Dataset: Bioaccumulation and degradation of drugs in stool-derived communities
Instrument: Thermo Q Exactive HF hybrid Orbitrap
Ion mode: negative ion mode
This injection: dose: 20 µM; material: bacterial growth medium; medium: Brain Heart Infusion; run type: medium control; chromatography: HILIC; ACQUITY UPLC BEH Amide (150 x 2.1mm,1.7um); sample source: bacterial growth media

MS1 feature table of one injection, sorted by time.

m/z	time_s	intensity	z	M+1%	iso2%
316.115	181	1.8e5	-	-	-
359.169	181	1.7e5	-	-	-
473.092	181	1.6e5	-	-	-
476.164	181	1.4e5	-	-	-
301.163	181	6.3e5	1	12	-
260.137	181	6.2e5	1	7	-
273.157	181	4.5e5	1	15	-
652.344	181	2.2e5	1	33	-
191.032	181	1.6e5	-	-	-
616.295	181	1.3e5	-	-	-
370.137	181	1.3e5	-	-	-
549.217	182	1.3e6	1	28	7
395.241	182	4.8e5	1	17	-
288.132	182	4.4e5	-	-	-
203.103	182	3.5e5	-	-	-
589.280	182	3.0e5	2	50	-
287.148	182	2.3e5	-	-	-
333.060	182	7.8e5	1	10	-
402.200	182	7.7e5	1	18	-
259.141	182	7.6e5	1	11	6
191.066	182	7.3e5	-	-	-
405.127	182	2.4e5	-	-	-
319.037	182	2.3e5	-	-	-
184.001	182	1.7e5	-	-	-
354.062	182	1.5e5	-	-	-
304.034	182	1.5e5	-	-	-
352.108	182	1.4e5	-	-	-
333.178	182	1.4e5	-	-	-
307.151	183	1.3e6	1	12	-
621.201	183	6.3e5	1	25	-
515.320	183	4.1e5	1	26	-
361.173	183	3.1e5	-	-	-
389.168	183	2.6e5	1	16	-
606.075	183	2.4e5	-	-	-
360.189	183	2.1e5	-	-	-
564.180	183	1.7e5	-	-	-
549.181	183	4.9e5	1	27	-
578.689	183	3.5e5	2	42	-
388.184	183	2.6e5	-	-	-
338.067	184	2.0e5	-	-	-
458.078	184	1.7e5	-	-	-
375.152	184	1.7e5	-	-	-
113.936	184	8.3e5	-	-	-
347.157	184	4.4e5	-	-	-
344.040	184	2.9e5	2	36	-
324.037	184	2.7e5	-	-	-
291.794	184	1.7e5	-	-	-
405.118	184	1.5e5	-	-	-
158.978	184	1.2e6	1	12	13
210.904	184	1.2e6	-	-	-
87.008	184	3.5e5	-	-	-
216.909	184	2.3e5	-	-	-
195.859	184	2.2e5	-	-	-
79.956	184	2.2e5	-	-	-
196.923	185	9.1e5	-	-	-
288.987	185	5.0e5	-	-	-
173.926	185	4.6e5	-	-	-
97.959	185	4.0e5	-	-	-
196.885	185	2.5e5	-	-	-
196.931	185	2.2e5	-	-	-
195.926	185	1.7e5	-	-	-
164.934	185	1.5e5	-	-	-
129.936	185	1.4e5	-	-	-
356.990	185	3.1e5	-	-	-
259.023	186	6.2e5	-	-	-
282.157	186	5.5e5	1	13	-
350.103	186	4.7e5	1	14	-
421.076	186	4.0e5	-	-	-
301.200	186	3.0e5	-	-	-
458.030	186	1.5e5	-	-	-
273.193	186	4.3e5	1	12	-
457.538	186	1.9e5	-	-	-
191.023	187	4.6e5	-	-	-
477.541	187	2.0e5	2	34	-
530.295	187	1.5e5	1	29	-
87.008	188	2.9e5	-	-	-
457.047	188	1.3e5	-	-	-
68.995	188	8.0e5	-	-	-
477.050	188	2.8e5	-	-	-
497.053	189	1.5e5	2	39	-
146.938	190	1.2e6	-	-	-
89.024	190	8.4e5	-	-	-
111.008	191	9.4e5	-	-	-
116.071	191	9.0e5	-	-	-
61.987	191	4.0e5	-	-	-
102.948	192	2.6e5	-	-	-
232.931	192	1.8e5	-	-	-
194.946	192	1.7e5	-	-	-
68.995	192	9.2e5	-	-	-
146.938	192	1.4e6	1	3	-
111.008	192	8.8e5	-	-	-
243.931	192	1.7e5	-	-	-
187.941	193	3.8e5	-	-	-
188.933	193	1.4e5	-	-	-
89.024	194	8.4e5	-	-	-
190.972	195	2.8e5	-	-	-
112.962	195	1.5e5	-	-	-
146.938	195	1.4e6	-	-	-
235.926	195	2.2e5	-	-	-
174.956	196	1.3e6	1	4	-
320.887	196	1.4e5	-	-	-
111.008	197	4.7e5	-	-	-
68.995	199	1.0e6	-	-	-
293.049	199	1.2e5	-	-	-
111.008	199	3.6e5	-	-	-
68.995	199	9.6e5	-	-	-
289.937	199	6.8e5	-	-	-
61.987	200	7.1e5	-	-	-
89.024	200	9.5e5	-	-	-
336.859	200	1.5e5	-	-	-
206.972	201	1.3e5	-	-	-
113.006	201	1.8e5	-	-	-
146.938	201	1.3e6	-	-	-
128.035	202	8.9e5	-	-	-
180.973	202	6.0e5	1	4	-
154.974	202	2.3e5	-	-	-
230.956	202	1.6e5	-	-	-
111.008	203	3.3e5	-	-	-
178.977	203	1.7e5	-	-	-
152.978	203	1.4e5	-	-	-
146.938	203	1.3e6	-	-	-
116.071	203	7.7e5	-	-	-
128.035	204	8.2e5	-	-	-
78.958	204	1.7e5	-	-	-
116.928	205	9.4e5	-	-	-
116.071	205	7.3e5	-	-	-
190.970	205	1.6e5	-	-	-
112.983	205	1.6e5	-	-	-
113.006	205	1.8e5	-	-	-
89.024	206	9.4e5	-	-	-
68.995	206	1.2e6	-	-	-
128.035	206	9.8e5	-	-	-
61.987	206	8.8e5	-	-	-
75.008	206	2.3e5	-	-	-
112.964	206	2.0e5	-	-	-
132.867	206	1.8e5	-	-	-
113.007	206	1.7e5	-	-	-
111.008	207	2.7e5	1	10	-
134.046	208	2.0e5	-	-	-
128.035	209	9.1e5	-	-	-
116.071	209	7.6e5	-	-	-
128.035	210	8.9e5	-	-	-
112.963	211	2.0e5	-	-	-
89.024	212	8.4e5	-	-	-
116.071	213	7.4e5	-	-	-
196.894	213	4.7e5	-	-	-
173.926	214	3.4e5	-	-	-
128.035	214	8.7e5	-	-	-
113.007	214	1.9e5	-	-	-
99.925	214	1.6e5	-	-	-
61.988	215	8.5e5	-	-	-
117.928	216	2.1e5	-	-	-
115.920	216	4.7e5	-	-	-
100.933	217	4.2e5	-	-	-
264.882	218	1.4e5	-	-	-
68.995	218	9.5e5	-	-	-
68.995	220	9.9e5	-	-	-
187.861	220	1.7e5	1	13	-
299.919	220	2.0e5	-	-	-
88.040	221	2.0e5	-	-	-
68.995	221	9.1e5	-	-	-
180.899	221	1.5e5	-	-	-
164.956	222	3.8e5	-	-	-
162.838	222	2.0e5	-	-	-
258.916	222	2.5e5	-	-	-
160.841	222	1.9e5	-	-	-
128.035	223	9.6e5	-	-	-
116.071	223	7.7e5	-	-	-
146.965	224	5.3e5	-	-	-
232.944	224	1.3e5	-	-	-
96.969	225	1.4e6	-	-	-
248.960	225	1.5e5	-	-	-
197.963	225	4.1e5	-	-	-
133.013	225	1.4e5	-	-	-
96.969	225	1.4e6	-	-	-
68.995	226	8.3e5	-	-	-
115.920	226	4.4e5	-	-	-
112.962	226	1.8e5	-	-	-
96.969	227	1.4e6	-	-	-
181.947	227	1.5e5	-	-	-
129.975	227	1.2e5	-	-	-
115.920	227	5.7e5	-	-	-
100.933	227	4.6e5	-	-	-
144.923	227	2.9e5	-	-	-
119.946	227	1.2e5	-	-	-
